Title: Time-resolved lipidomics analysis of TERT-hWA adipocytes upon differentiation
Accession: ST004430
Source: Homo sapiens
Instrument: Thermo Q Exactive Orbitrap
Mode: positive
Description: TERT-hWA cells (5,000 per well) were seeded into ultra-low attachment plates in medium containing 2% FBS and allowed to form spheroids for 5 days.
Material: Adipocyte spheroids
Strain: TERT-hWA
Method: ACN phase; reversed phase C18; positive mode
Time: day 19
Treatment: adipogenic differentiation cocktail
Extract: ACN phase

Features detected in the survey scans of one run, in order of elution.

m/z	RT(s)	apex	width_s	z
404.8485	1990	1.2e4	36	-
522.7720	1990	1.1e4	27	-
538.8792	1990	1.0e4	33	-
574.7325	1990	9.4e3	27	-
470.8918	1993	1.6e4	79	-
476.8482	1993	1.5e4	71	-
298.1871	1993	7.4e3	22	-
270.9718	1995	2.8e4	60	-
544.8352	1995	1.3e4	55	-
398.8129	1995	1.1e4	27	-
352.8459	1998	3.8e4	60	-
330.8637	1998	3.0e4	66	-
472.7956	1998	1.3e4	52	-
714.7185	1998	1.1e4	14	-
284.1717	1998	8.1e3	14	-
388.7915	1998	7.9e3	19	-
334.9158	2004	1.4e4	66	-
646.7303	2004	1.2e4	76	-
482.8040	2004	1.2e4	36	-
309.8547	2004	1.0e4	36	-
688.6831	2004	9.1e3	38	-
442.8842	2004	9.0e3	24	-
354.8434	2004	9.0e3	22	-
388.2347	2004	8.5e3	38	-
326.9876	2004	7.0e3	11	-
404.8082	2006	1.0e4	41	-
418.2452	2006	8.9e3	19	-
402.9035	2009	2.2e4	82	-
285.8912	2009	1.2e4	52	-
408.8606	2009	1.2e4	30	-
258.9302	2012	1.3e4	74	-
292.9429	2014	1.3e4	82	-
329.3254	2014	9.6e3	25	-
704.6492	2017	1.3e4	63	-
526.7676	2017	9.0e3	49	-
394.3541	2017	8.2e3	24	-
283.8675	2020	1.1e4	49	-
302.2697	2020	8.3e3	19	-
518.7519	2023	2.1e4	74	-
634.7581	2023	1.3e4	85	-
660.6849	2023	1.3e4	55	-
638.7024	2023	1.1e4	76	-
271.1542	2023	8.8e3	16	-
726.6317	2025	1.2e4	68	-
433.8203	2025	1.1e4	55	-
351.8550	2025	1.1e4	52	-
296.8748	2025	1.1e4	74	-
347.9657	2025	1.1e4	60	-
316.0028	2025	9.7e3	30	-
714.7193	2025	9.2e3	16	-
257.2117	2025	8.5e3	16	-
464.2873	2025	8.4e3	30	-
439.8301	2028	1.7e4	85	-
416.9076	2028	1.5e4	85	-
498.7834	2028	1.5e4	93	-
702.7442	2028	8.9e3	44	-
624.7329	2031	1.2e4	52	-
514.7553	2031	1.1e4	71	-
376.8214	2031	1.1e4	57	-
428.7971	2031	9.9e3	60	-
316.9295	2031	9.4e3	57	-
279.0330	2034	1.5e4	95	-
282.1920	2034	1.1e4	63	-
446.7659	2034	1.0e4	60	-
356.8497	2034	9.7e3	30	-
311.1857	2034	8.4e3	27	-
360.9062	2036	1.1e4	79	-
260.0020	2036	1.0e4	55	-
402.2497	2036	1.0e4	66	-
307.2475	2036	9.3e3	57	-
337.8909	2036	8.6e3	30	-
622.7389	2039	1.3e4	68	-
556.7077	2039	1.1e4	74	-
516.6991	2039	1.0e4	27	-
296.1865	2039	8.1e3	30	-
315.9088	2042	1.2e4	71	-
414.7762	2042	1.1e4	52	-
329.8889	2042	1.1e4	44	-
358.2233	2042	1.1e4	87	-
453.8013	2042	9.8e3	35	-
262.2020	2042	8.6e3	52	-
388.3431	2042	7.7e3	22	-
325.8971	2044	1.3e4	93	-
342.9635	2044	1.0e4	71	-
455.8026	2044	1.0e4	57	-
274.2384	2044	1.0e4	76	-
259.1530	2044	9.7e3	57	-
310.2021	2044	9.6e3	41	-
338.2544	2047	1.0e4	79	-
600.6723	2047	9.9e3	66	-
578.6899	2050	1.2e4	55	-
368.2653	2050	9.5e3	63	-
696.7884	2053	1.1e4	68	-
418.2451	2053	1.0e4	33	-
282.2078	2053	9.0e3	74	-
370.8189	2055	1.1e4	76	-
287.2222	2055	1.1e4	24	-
265.1440	2055	1.0e4	24	-
386.2545	2055	9.4e3	82	-
464.2868	2055	9.0e3	14	-
329.3251	2058	9.4e3	33	-
345.8612	2058	9.0e3	38	-
504.7464	2058	8.7e3	68	-
354.9371	2061	8.3e3	68	-
610.1858	2064	1.1e4	107	-
476.3076	2064	9.9e3	22	-
402.2497	2064	9.3e3	19	-
267.2688	2064	8.5e3	19	-
285.1314	2066	1.0e4	27	-
453.8011	2066	9.4e3	19	-
356.2439	2066	9.3e3	66	-
636.7029	2066	9.2e3	25	-
447.9047	2066	9.0e3	19	-
388.2343	2069	9.1e3	33	-
582.7432	2072	1.2e4	76	-
362.2542	2075	1.1e4	19	-
324.2021	2075	1.0e4	24	-
338.2332	2075	9.7e3	22	-
313.1622	2083	9.6e3	16	-
330.3007	2085	9.0e3	16	-
570.7710	2085	8.7e3	14	-
369.3119	2088	1.0e4	16	-
656.7470	2088	9.8e3	60	-
